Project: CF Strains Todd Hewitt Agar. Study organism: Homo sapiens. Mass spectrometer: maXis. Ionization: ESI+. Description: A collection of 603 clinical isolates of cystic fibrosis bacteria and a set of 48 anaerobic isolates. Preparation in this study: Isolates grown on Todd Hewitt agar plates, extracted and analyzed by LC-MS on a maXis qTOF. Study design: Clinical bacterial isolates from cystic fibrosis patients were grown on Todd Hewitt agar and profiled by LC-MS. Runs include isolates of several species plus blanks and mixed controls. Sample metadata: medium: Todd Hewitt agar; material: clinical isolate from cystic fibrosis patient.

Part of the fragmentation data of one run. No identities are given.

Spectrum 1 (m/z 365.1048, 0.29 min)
96.0772[14]
110.0707[16]
140.0693[94]
176.0642[29]
177.0646[19]
191.0779[24]
194.1292[41]
195.1149[69]
203.0527[31]
214.0078[19]
235.1188[16]
254.1607[100]
255.1567[18]
365.1051[27]

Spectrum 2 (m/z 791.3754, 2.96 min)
187.1411[28]
215.1389[100]
216.1418[40]
262.1089[49]
344.1484[47]
431.2106[70]
502.2793[28]
502.2857[29]
512.2701[58]
530.2786[70]
531.2861[42]
577.2543[35]
773.3674[27]
791.3830[60]

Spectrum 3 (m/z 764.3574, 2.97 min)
147.0749[21]
215.1388[36]
234.1098[13]
260.1241[62]
377.9278[13]
385.2454[21]
486.2215[16]
498.2688[13]
517.7402[14]
577.3112[15]
726.3605[19]
728.3294[18]
760.3791[16]
764.3644[100]

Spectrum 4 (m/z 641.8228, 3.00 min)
217.1199[18]
269.1082[10]
314.1713[100]
315.1739[13]
380.1737[10]
397.1635[13]
456.2484[9]
472.2373[28]
485.2375[12]
485.7415[12]
524.3077[8]
525.2685[9]
573.3149[9]
641.8256[19]

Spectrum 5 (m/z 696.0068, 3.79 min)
183.1488[16]
212.1395[20]
229.1533[16]
244.1294[100]
245.1319[19]
323.1710[47]
331.1597[61]
341.1829[19]
352.2192[16]
428.2150[97]
429.2135[51]
440.2514[39]
451.2908[22]
694.4073[22]

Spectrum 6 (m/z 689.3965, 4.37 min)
120.0854[39]
227.1048[37]
229.1540[100]
230.1141[55]
263.1388[40]
280.1707[38]
300.1891[39]
323.1742[47]
372.2187[44]
393.2402[30]
428.2086[46]
437.2064[34]
580.3143[35]
687.3065[32]

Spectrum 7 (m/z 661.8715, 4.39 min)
155.0790[9]
169.1321[9]
229.1564[8]
230.1135[17]
244.1306[13]
245.1129[100]
246.1135[11]
263.1391[10]
300.1902[14]
326.2059[9]
397.2385[13]
497.3213[10]
583.3286[16]
584.3226[10]

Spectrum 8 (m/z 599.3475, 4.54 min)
217.1327[11]
230.1131[21]
279.1715[9]
296.1958[11]
298.1785[7]
331.1599[11]
342.1819[13]
363.2126[8]
376.2222[17]
395.2622[7]
473.2757[100]
474.2788[23]
496.3048[8]
572.3381[8]

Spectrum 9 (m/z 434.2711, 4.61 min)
120.0794[30]
132.1038[25]
169.1337[50]
197.1288[53]
245.1272[17]
268.2003[14]
296.1977[88]
297.1996[17]
342.1810[19]
367.2681[24]
368.2703[16]
393.2495[45]
395.2668[100]
396.2633[24]

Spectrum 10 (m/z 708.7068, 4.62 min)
141.1046[17]
155.1159[9]
156.1230[10]
183.1089[13]
200.1394[100]
201.1449[13]
212.1043[12]
228.1353[37]
245.1134[23]
360.1949[10]
583.3294[11]
633.3253[14]
633.6666[15]
634.0075[12]

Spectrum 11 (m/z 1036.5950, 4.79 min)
115.0400[15]
217.1350[18]
227.0560[17]
245.1260[16]
325.2588[15]
344.1800[100]
416.7136[15]
473.2757[16]
745.3812[18]
877.4783[14]
881.4340[15]
926.4946[40]
927.4928[32]
928.6877[14]

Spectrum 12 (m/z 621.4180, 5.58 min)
123.1130[14]
131.0019[14]
174.0706[15]
185.1334[15]
202.0315[15]
218.0325[14]
255.1267[14]
280.0851[15]
290.9714[15]
351.9687[14]
411.9797[14]
505.2881[14]
564.2930[15]
621.4176[100]

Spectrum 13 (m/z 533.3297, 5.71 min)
133.0605[14]
162.0779[15]
199.0079[13]
205.2282[14]
213.1054[14]
228.1295[13]
230.9817[16]
263.0132[15]
267.9201[15]
274.1645[16]
367.1240[13]
398.4579[13]
489.3506[14]
533.3292[100]

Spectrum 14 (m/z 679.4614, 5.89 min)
111.0456[11]
131.0019[9]
217.1207[11]
287.9480[14]
297.0217[11]
330.0740[10]
353.2119[11]
381.0970[10]
416.9781[10]
440.5291[10]
453.1999[21]
475.0212[10]
518.9551[15]
679.4592[100]

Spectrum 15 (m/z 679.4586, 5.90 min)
149.0161[10]
157.0935[9]
221.1374[12]
267.1273[10]
308.0197[11]
323.0152[11]
396.0338[10]
515.1218[10]
519.5845[10]
526.5725[9]
569.0538[9]
592.9049[10]
677.2050[10]
679.4618[100]

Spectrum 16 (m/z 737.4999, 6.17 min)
129.0998[11]
164.0098[9]
206.0666[11]
224.1390[10]
229.1127[11]
242.1846[9]
274.2175[11]
302.1309[10]
354.0864[10]
425.3246[10]
437.1976[26]
438.1850[9]
638.9265[10]
737.4990[100]

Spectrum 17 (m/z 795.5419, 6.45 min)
80.9506[13]
121.0875[12]
162.0374[12]
172.9914[12]
176.1405[11]
230.1003[16]
310.0425[11]
332.9435[11]
510.9693[15]
592.7537[13]
630.7612[14]
657.9534[15]
664.9987[11]
795.5396[100]

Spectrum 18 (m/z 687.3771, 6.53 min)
162.9880[3]
215.2498[3]
317.1436[6]
335.1516[19]
336.1527[6]
337.1640[4]
353.1619[20]
409.1902[100]
409.2697[4]
410.1915[22]
411.1953[5]
446.2549[3]
595.3281[7]
655.3970[3]

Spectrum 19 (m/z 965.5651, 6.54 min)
175.0423[6]
301.1779[5]
371.1616[6]
409.1881[100]
410.1957[44]
413.1831[5]
595.3238[16]
597.4390[5]
661.0377[5]
673.1858[5]
687.4006[9]
756.0244[5]
910.4172[8]
914.1519[6]

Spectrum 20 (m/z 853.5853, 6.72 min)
115.0251[11]
115.0762[12]
117.0979[12]
220.1243[16]
261.1693[10]
274.9651[20]
291.0594[10]
392.1462[9]
515.3333[12]
518.8909[10]
551.4809[12]
684.4504[13]
697.8553[10]
853.5851[100]

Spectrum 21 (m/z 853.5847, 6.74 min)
93.9646[9]
171.0673[11]
177.0759[10]
236.0121[9]
249.1229[9]
291.7007[9]
306.9144[13]
401.9338[10]
485.5238[11]
575.9308[10]
584.8000[10]
658.9485[11]
671.2114[11]
853.5819[100]

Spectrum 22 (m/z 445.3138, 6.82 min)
98.9803[11]
99.0080[9]
125.0349[11]
130.9994[10]
216.1080[13]
217.0500[10]
233.9795[15]
257.0287[11]
300.2676[12]
328.9656[11]
360.1115[14]
385.1898[10]
395.3413[9]
445.3166[100]

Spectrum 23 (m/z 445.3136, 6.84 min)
123.1194[12]
140.0726[13]
149.0101[12]
208.9673[16]
211.1570[12]
242.9025[12]
252.0462[18]
270.1374[14]
282.9900[18]
305.2067[14]
322.3148[15]
369.3481[14]
429.2071[12]
445.3129[100]

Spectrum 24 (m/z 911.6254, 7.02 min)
103.0541[12]
117.0948[12]
163.0666[11]
176.0695[12]
234.1833[13]
282.9701[11]
284.1651[12]
292.2102[14]
440.0278[16]
461.0224[12]
562.2072[11]
567.2191[15]
834.1161[16]
911.6284[100]

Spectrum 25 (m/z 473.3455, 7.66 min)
130.0930[13]
148.9809[12]
164.9273[13]
179.1024[12]
210.9690[12]
264.8863[15]
283.9738[14]
304.1828[14]
313.2007[12]
353.2707[15]
359.1800[12]
434.2418[16]
471.2968[12]
473.3452[100]

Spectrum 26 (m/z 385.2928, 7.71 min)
84.0381[14]
112.9875[9]
151.0703[10]
184.0287[9]
209.1198[14]
210.0407[10]
226.2570[9]
248.0229[9]
319.0436[11]
324.3262[19]
325.3379[10]
329.0812[12]
383.2311[9]
385.2907[100]

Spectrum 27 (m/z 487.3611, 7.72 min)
167.0199[13]
178.0773[11]
238.9471[12]
289.0958[11]
292.0099[13]
337.0919[11]
369.9562[14]
375.1874[14]
383.1523[11]
401.1812[11]
402.1772[11]
429.3269[11]
483.9354[11]
487.3589[100]

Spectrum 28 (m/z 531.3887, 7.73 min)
115.0379[14]
180.0645[13]
205.1174[12]
209.0882[15]
230.0192[14]
233.1321[11]
236.1283[12]
272.0623[15]
355.2094[16]
365.1997[12]
415.2138[12]
481.1319[12]
529.2670[12]
531.3860[100]

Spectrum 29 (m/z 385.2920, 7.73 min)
109.0997[8]
121.0264[10]
166.0272[11]
170.8387[11]
173.1015[7]
179.0230[8]
209.0911[7]
209.9803[9]
235.1580[8]
246.0546[7]
324.3278[32]
326.3607[8]
347.2111[9]
385.2917[100]

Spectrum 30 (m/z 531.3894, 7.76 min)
103.1087[12]
224.0260[10]
238.9656[10]
261.1631[10]
274.1847[12]
280.1351[9]
322.9544[10]
378.9422[9]
409.7997[10]
413.7489[10]
428.8701[14]
437.1847[15]
475.1899[14]
531.3856[100]

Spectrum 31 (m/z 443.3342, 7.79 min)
85.0655[12]
149.0080[12]
157.0861[15]
165.0886[16]
181.1228[13]
185.9621[14]
192.1447[13]
263.8333[13]
283.2545[13]
300.2853[15]
341.3182[17]
411.4757[14]
441.3055[12]
443.3349[100]

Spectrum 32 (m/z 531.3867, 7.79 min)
115.0807[10]
120.9872[7]
153.1249[6]
164.9303[9]
187.0725[7]
224.1511[6]
239.1040[7]
256.2648[6]
266.9909[7]
302.0828[7]
307.0681[7]
315.2062[6]
348.8579[7]
531.3876[100]

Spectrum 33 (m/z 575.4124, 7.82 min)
136.0600[13]
172.0548[9]
221.1137[10]
248.0889[9]
259.1206[12]
287.1355[10]
288.1132[10]
361.7587[11]
369.0813[10]
391.1592[10]
410.2064[9]
418.1317[10]
426.2394[9]
575.4105[100]

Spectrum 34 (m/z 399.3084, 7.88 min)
111.1188[10]
115.0337[22]
136.9378[9]
152.8887[9]
157.0834[11]
158.1491[12]
186.9119[9]
249.9489[12]
297.3024[8]
327.1871[9]
338.2059[12]
363.3595[9]
397.2352[14]
399.3055[100]

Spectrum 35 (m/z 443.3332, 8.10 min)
98.0608[10]
111.0916[11]
118.9945[12]
151.0140[9]
175.1474[12]
184.9764[10]
195.9269[11]
299.2695[14]
327.2913[12]
373.0596[10]
377.2372[12]
423.2731[11]
436.4489[12]
443.3348[100]

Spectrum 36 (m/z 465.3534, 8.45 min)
102.0896[25]
107.9645[15]
133.1032[22]
135.0020[12]
148.8135[13]
161.0822[11]
184.9515[14]
188.9391[11]
214.2473[12]
223.1308[12]
311.2928[65]
368.3506[36]
412.3743[12]
465.3508[100]

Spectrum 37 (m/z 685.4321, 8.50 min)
83.0859[12]
89.0249[10]
193.0161[15]
211.1628[11]
233.8732[10]
242.8531[11]
353.2655[100]
354.2687[48]
360.1720[10]
378.2108[11]
465.3478[11]
545.2228[11]
608.3970[12]
685.4362[45]

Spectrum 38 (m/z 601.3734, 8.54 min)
107.0475[15]
149.0574[26]
163.1104[22]
267.1226[76]
268.1262[27]
323.1832[100]
324.1831[27]
325.1960[12]
415.1741[30]
416.1774[27]
433.1931[14]
471.2347[11]
527.2961[14]
529.2944[10]

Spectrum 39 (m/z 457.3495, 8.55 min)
132.9865[7]
149.1316[10]
151.0727[7]
187.9270[9]
199.7633[9]
219.0727[6]
248.7404[11]
284.0915[7]
291.9963[8]
315.2238[7]
353.2377[7]
454.3033[7]
455.3335[8]
457.3463[100]

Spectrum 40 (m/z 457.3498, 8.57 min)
142.1247[10]
142.9720[9]
143.0885[10]
171.1012[10]
173.0962[10]
183.1451[8]
184.8926[10]
268.1547[9]
277.2245[9]
291.9894[11]
377.7393[10]
382.3004[10]
411.2670[8]
457.3498[100]

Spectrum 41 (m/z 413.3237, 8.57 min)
95.0867[14]
102.0556[10]
145.0499[10]
153.0484[10]
157.0858[16]
202.1077[14]
228.0966[11]
299.2575[13]
300.2574[15]
301.1088[13]
327.0697[11]
385.1353[12]
391.2728[11]
413.3229[100]

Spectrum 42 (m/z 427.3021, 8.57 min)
86.0952[7]
95.0837[7]
102.0957[7]
149.9483[6]
151.0751[6]
154.0757[7]
255.1201[7]
299.2552[6]
311.2932[6]
327.2949[6]
341.9377[6]
365.1958[7]
425.2873[100]
427.3055[21]

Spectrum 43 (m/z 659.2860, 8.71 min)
154.0065[8]
308.8852[7]
337.1902[10]
465.3176[8]
495.2728[14]
519.2486[8]
521.4513[14]
525.2133[9]
551.4836[8]
580.4000[8]
607.0295[8]
639.3279[11]
657.3903[7]
659.2838[100]

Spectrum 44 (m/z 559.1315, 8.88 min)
88.0578[21]
165.1180[21]
185.1305[21]
226.0506[21]
283.0871[22]
335.2147[20]
356.1090[20]
383.7204[21]
389.3366[23]
391.8746[23]
472.1349[24]
515.3152[20]
518.3250[22]
559.1316[100]

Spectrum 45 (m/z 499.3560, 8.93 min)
121.1028[16]
175.0736[16]
176.0640[17]
196.1326[17]
208.1259[15]
259.1074[15]
280.2542[15]
285.2717[15]
335.2199[34]
336.2204[38]
389.1714[15]
442.3012[17]
497.8078[15]
499.3564[100]

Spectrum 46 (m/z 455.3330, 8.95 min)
113.0611[12]
137.1329[15]
145.9896[13]
147.9900[13]
165.0548[11]
168.1864[12]
184.8915[15]
198.1393[11]
209.1336[11]
239.1831[19]
257.9533[13]
296.1134[11]
301.1426[12]
455.3337[100]

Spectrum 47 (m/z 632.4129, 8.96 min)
153.0899[13]
252.0953[16]
292.1994[15]
301.2031[15]
331.2513[15]
334.1666[13]
375.1851[14]
415.2127[13]
460.2631[14]
463.2361[19]
573.3973[17]
586.4008[13]
630.4114[16]
632.4110[100]

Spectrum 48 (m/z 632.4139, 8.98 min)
118.0659[17]
132.1029[15]
171.0646[14]
174.1254[15]
205.1057[17]
247.1061[15]
348.1422[16]
460.2607[24]
520.2925[26]
571.5592[14]
572.3891[16]
573.4012[19]
629.4061[19]
632.4114[100]

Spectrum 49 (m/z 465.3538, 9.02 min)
96.0455[5]
111.1124[5]
129.0702[5]
160.1224[6]
165.7939[5]
188.1148[5]
250.1399[5]
250.1748[5]
258.0269[5]
278.1284[6]
283.2373[6]
307.1997[6]
353.2308[13]
465.3532[100]

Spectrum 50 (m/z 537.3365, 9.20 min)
132.1028[18]
163.0691[17]
213.0718[29]
236.1291[20]
256.2645[20]
282.2911[18]
283.2591[20]
284.2926[17]
293.1761[18]
296.1510[17]
425.2273[18]
477.3108[19]
535.3943[21]
537.3386[100]

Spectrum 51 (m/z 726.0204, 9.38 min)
186.1239[16]
200.1205[10]
215.1431[16]
244.1674[10]
253.2506[10]
291.2135[9]
364.1751[12]
410.1743[10]
589.5182[9]
663.4494[9]
685.4348[100]
686.4368[56]
687.4435[10]
723.4393[22]

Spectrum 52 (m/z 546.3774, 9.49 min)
183.0646[22]
185.0800[20]
237.0748[14]
377.1884[10]
432.2296[11]
433.2404[15]
434.2485[23]
434.3087[10]
437.2099[19]
489.3175[24]
490.3095[11]
544.3580[10]
544.4189[13]
546.3746[100]

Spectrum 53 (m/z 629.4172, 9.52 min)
223.0627[36]
224.0633[29]
297.0878[57]
299.0654[27]
355.0693[100]
356.0719[28]
357.0681[39]
371.1010[92]
371.1450[28]
372.1028[35]
430.0909[27]
445.1243[26]
569.4316[41]
627.4381[76]

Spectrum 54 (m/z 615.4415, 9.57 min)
144.0650[14]
157.1280[15]
165.1521[15]
184.8816[12]
185.0762[12]
232.1342[14]
242.2862[11]
324.8034[12]
384.2343[12]
523.2740[14]
536.8576[11]
538.6739[12]
557.3782[13]
615.4413[100]

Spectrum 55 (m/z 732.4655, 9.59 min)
184.0744[100]
193.1984[12]
195.0056[28]
288.1612[12]
306.1681[25]
355.2782[13]
384.2074[12]
589.5268[14]
590.5320[11]
591.5340[18]
687.4319[13]
729.4943[21]
730.4345[12]
732.4641[100]

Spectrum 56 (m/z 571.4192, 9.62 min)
80.0517[15]
99.0417[14]
137.1030[13]
149.1607[13]
157.1033[14]
181.0822[14]
197.1336[16]
205.1171[15]
209.0881[15]
238.1517[13]
459.2613[14]
501.3008[16]
569.5654[26]
571.4155[100]

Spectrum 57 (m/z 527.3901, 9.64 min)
137.0585[7]
159.1027[8]
188.1557[6]
196.1688[7]
202.1102[7]
218.1171[7]
382.3504[8]
429.2809[8]
434.1796[7]
435.1950[6]
486.2945[8]
496.5091[8]
525.3997[8]
527.3898[100]

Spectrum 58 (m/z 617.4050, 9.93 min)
157.1182[16]
177.1194[38]
203.1234[16]
215.1651[17]
274.2172[16]
279.2338[16]
348.1559[18]
413.1259[16]
489.3288[18]
578.8445[17]
580.6202[19]
581.9575[19]
615.5756[31]
617.4005[100]

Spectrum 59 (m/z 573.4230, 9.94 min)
177.0824[20]
241.0687[15]
247.1035[26]
248.0903[17]
248.1285[23]
331.2356[32]
359.2242[13]
377.2495[12]
417.2452[13]
461.2986[38]
462.2918[35]
565.3552[14]
571.4055[12]
573.4210[100]

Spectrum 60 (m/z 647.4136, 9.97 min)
217.1233[18]
235.1337[15]
254.2477[13]
263.1293[15]
264.1288[17]
281.1378[31]
535.2889[16]
549.4981[16]
579.3853[21]
587.3898[16]
588.3946[15]
645.4276[19]
645.4955[20]
647.4150[100]

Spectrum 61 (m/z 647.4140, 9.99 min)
157.1237[15]
159.0977[10]
189.1173[10]
235.1327[30]
263.1297[29]
264.1259[11]
281.1368[23]
475.2707[13]
535.2896[12]
538.3394[15]
587.3968[18]
588.3972[11]
645.4921[35]
647.4165[100]

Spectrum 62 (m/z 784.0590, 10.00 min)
87.0454[31]
117.0907[90]
155.1160[34]
175.1337[51]
176.1355[34]
186.1228[78]
194.9984[61]
215.1444[100]
233.1734[48]
273.6938[45]
302.2028[32]
390.1642[32]
495.3315[45]
780.5187[70]

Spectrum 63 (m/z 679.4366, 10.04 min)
239.0896[31]
240.0954[18]
269.1579[20]
381.2747[35]
465.3445[18]
535.4752[27]
551.3402[21]
567.3228[23]
577.4657[31]
617.3911[18]
619.4182[20]
676.4629[21]
677.4172[64]
679.4387[100]

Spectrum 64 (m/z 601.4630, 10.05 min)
85.0635[19]
133.0803[24]
237.1034[16]
242.2893[15]
245.1600[18]
286.8688[15]
312.0408[17]
351.1964[15]
364.1779[15]
375.2047[14]
463.3339[14]
574.4380[14]
599.4144[15]
601.4658[100]

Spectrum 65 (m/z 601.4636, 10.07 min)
131.0492[15]
133.1031[14]
152.1542[14]
190.1239[14]
191.0296[15]
195.0787[14]
225.1484[14]
238.1175[14]
276.1591[20]
318.2477[18]
400.2529[17]
434.2988[16]
588.7282[14]
601.4633[100]

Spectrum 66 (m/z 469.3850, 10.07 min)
101.0637[11]
105.0696[11]
115.9156[10]
124.1183[10]
174.1409[15]
184.8917[9]
210.2534[8]
242.8463[12]
290.7943[12]
355.2984[9]
357.7532[9]
425.2167[9]
467.3086[12]
469.3869[100]

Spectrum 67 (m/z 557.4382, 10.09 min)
133.1079[5]
149.1339[5]
176.0378[5]
195.0864[5]
207.0979[5]
231.1087[5]
335.1418[5]
402.2566[5]
458.3031[5]
469.3400[5]
497.3604[5]
507.8513[5]
538.2176[5]
557.4384[100]

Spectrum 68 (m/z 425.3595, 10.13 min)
109.1015[3]
149.9336[3]
175.1157[3]
177.1260[4]
253.9179[4]
301.1257[4]
337.2922[3]
353.2409[4]
383.3347[4]
410.0606[6]
421.2421[3]
423.1497[3]
423.2110[3]
425.3597[100]

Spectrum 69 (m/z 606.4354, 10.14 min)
148.0777[10]
217.1259[8]
258.1464[8]
276.1585[30]
304.1519[22]
305.1553[11]
322.1640[100]
323.1667[15]
434.2888[16]
435.2948[8]
546.4075[25]
603.3888[9]
604.4122[11]
606.4370[15]

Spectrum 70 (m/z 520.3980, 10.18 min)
149.0971[17]
163.1122[13]
181.1255[14]
191.1094[35]
193.1265[14]
209.1162[25]
232.1304[28]
250.1436[100]
251.1491[36]
278.1424[23]
297.1545[13]
408.2747[31]
409.2793[18]
520.4007[33]

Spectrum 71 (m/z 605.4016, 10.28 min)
225.0802[10]
322.1642[13]
378.1878[18]
473.3022[13]
490.3174[11]
493.2750[14]
495.2669[11]
545.3804[12]
546.3885[10]
547.3885[10]
559.4489[11]
602.4435[17]
603.4359[22]
605.4014[100]

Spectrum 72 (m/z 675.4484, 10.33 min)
52.0168[10]
177.1235[11]
203.1320[11]
206.1378[10]
235.1517[11]
301.2122[11]
367.0024[11]
412.2941[10]
532.4270[13]
588.5593[10]
656.9497[10]
673.4839[18]
673.5336[21]
675.4458[100]

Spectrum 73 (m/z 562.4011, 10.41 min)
282.2793[53]
299.3052[22]
307.1079[20]
309.3237[20]
310.3138[44]
310.3611[20]
363.1727[100]
364.1714[26]
419.2319[42]
515.3173[21]
559.3779[32]
559.5184[31]
560.3753[20]
560.5160[53]

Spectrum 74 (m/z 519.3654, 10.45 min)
102.1278[14]
149.0222[19]
177.0864[13]
236.2350[12]
242.2770[12]
327.1148[12]
368.3096[14]
407.2403[34]
463.3085[13]
481.9166[15]
516.2856[14]
516.3542[18]
517.3792[17]
519.3622[100]

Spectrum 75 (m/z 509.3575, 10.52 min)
58.0568[13]
104.9760[13]
109.1036[17]
126.0661[14]
182.8895[12]
256.2615[12]
271.1151[12]
283.2585[28]
343.1220[15]
375.9175[20]
397.2330[28]
398.2502[13]
473.3015[17]
509.3582[100]

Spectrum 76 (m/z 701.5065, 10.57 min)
115.0828[9]
157.1203[18]
164.0635[9]
237.1408[10]
251.1323[10]
380.7440[9]
459.3162[15]
559.5176[11]
575.4311[9]
589.4014[11]
646.4461[9]
699.4779[11]
699.9357[9]
701.5085[100]

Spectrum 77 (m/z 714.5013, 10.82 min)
109.1062[17]
120.9641[22]
157.1243[16]
164.0062[26]
239.2325[22]
265.0676[19]
551.4955[27]
571.4716[25]
575.5040[65]
576.5095[29]
577.5157[100]
590.4732[17]
669.4260[26]
702.3973[28]

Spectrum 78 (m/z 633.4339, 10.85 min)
169.0871[5]
175.0334[6]
184.8907[5]
241.0734[5]
335.1093[6]
365.1784[5]
367.3683[5]
409.1866[10]
517.7913[5]
521.3066[18]
522.3109[8]
523.3227[11]
631.3994[5]
633.4346[100]

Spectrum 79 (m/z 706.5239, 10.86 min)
108.0887[14]
205.1088[14]
278.1123[12]
482.2812[16]
483.2708[17]
484.2852[13]
594.3995[31]
608.3775[14]
636.4539[19]
702.5061[23]
703.5093[28]
704.4648[14]
704.9721[15]
706.5201[100]

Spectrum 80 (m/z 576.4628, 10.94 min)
105.0013[100]
106.9938[15]
170.2023[11]
234.0156[11]
238.9464[9]
249.0596[9]
252.1152[10]
263.1515[11]
273.1859[13]
274.1904[10]
357.1970[10]
375.0696[12]
573.3682[13]
574.4613[10]

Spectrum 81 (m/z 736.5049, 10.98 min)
120.9649[14]
164.0087[48]
233.0894[13]
239.0887[28]
293.1719[13]
577.5204[27]
599.5017[24]
675.4702[13]
697.4828[18]
732.5192[13]
733.4813[55]
733.9908[22]
734.5051[48]
736.5040[100]

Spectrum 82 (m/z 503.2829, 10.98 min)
119.0834[17]
126.0327[16]
143.0908[16]
175.0347[13]
184.8871[13]
196.1495[16]
270.1505[12]
278.2845[19]
357.2689[13]
399.2397[16]
441.2878[14]
457.2739[29]
501.3303[20]
503.2804[100]

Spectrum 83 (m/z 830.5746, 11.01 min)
87.0459[11]
200.1201[11]
334.1664[14]
478.3058[11]
661.4104[12]
696.3803[11]
760.4755[12]
762.5132[37]
770.5438[14]
771.7097[12]
773.5040[16]
828.5593[17]
829.0392[11]
830.5727[100]

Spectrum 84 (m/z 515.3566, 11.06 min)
140.9046[15]
171.1221[14]
184.9036[13]
234.1045[13]
278.9154[14]
284.2794[14]
286.2604[13]
301.9859[16]
363.7995[19]
427.2743[14]
469.3117[21]
512.5578[14]
513.4128[20]
515.3561[100]

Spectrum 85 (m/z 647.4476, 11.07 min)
149.0600[15]
175.0426[9]
190.1236[17]
193.0537[14]
211.0629[25]
229.0693[34]
286.1467[20]
343.1960[8]
423.1985[8]
434.2928[9]
475.3004[16]
535.3268[17]
587.4213[26]
647.4470[100]

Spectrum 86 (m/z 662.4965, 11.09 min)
226.9444[8]
227.1970[7]
345.2005[8]
354.1987[7]
374.3088[8]
461.9409[7]
477.3055[7]
478.3205[14]
550.3660[27]
600.4604[8]
601.5521[8]
605.3660[9]
659.5012[7]
662.4986[100]

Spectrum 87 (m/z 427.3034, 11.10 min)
80.9490[17]
176.0802[10]
184.9873[14]
193.1240[13]
204.0597[13]
222.1287[11]
222.9116[9]
226.9483[9]
268.1191[10]
301.1090[10]
313.0606[13]
381.2947[10]
425.3656[11]
427.3060[100]

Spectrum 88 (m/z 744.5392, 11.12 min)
124.0878[8]
164.0071[31]
195.0037[12]
283.1513[8]
308.1448[9]
376.2580[8]
577.5182[9]
615.5635[9]
632.4045[12]
645.3671[14]
697.4796[12]
741.5305[9]
742.5237[28]
744.5392[100]

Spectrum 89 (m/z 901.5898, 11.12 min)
89.9353[10]
132.1010[10]
157.1197[9]
251.9459[11]
293.7012[10]
300.2719[9]
313.2722[12]
314.2744[10]
567.9265[11]
659.3701[9]
698.4821[10]
762.4965[14]
830.5795[9]
901.5900[100]

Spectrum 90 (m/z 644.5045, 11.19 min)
176.0684[15]
193.0526[24]
213.0753[100]
214.0826[17]
226.9537[16]
229.0729[16]
391.2851[38]
392.2478[12]
423.2034[15]
535.3235[30]
536.3246[13]
640.8959[17]
640.9463[11]
642.4393[23]

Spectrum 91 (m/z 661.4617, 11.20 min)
91.9939[11]
136.0596[15]
158.9647[12]
165.0523[14]
176.0650[22]
210.0517[11]
243.1718[13]
266.1753[12]
379.2081[12]
549.3840[11]
550.3633[14]
658.4982[16]
659.5207[21]
661.4621[100]
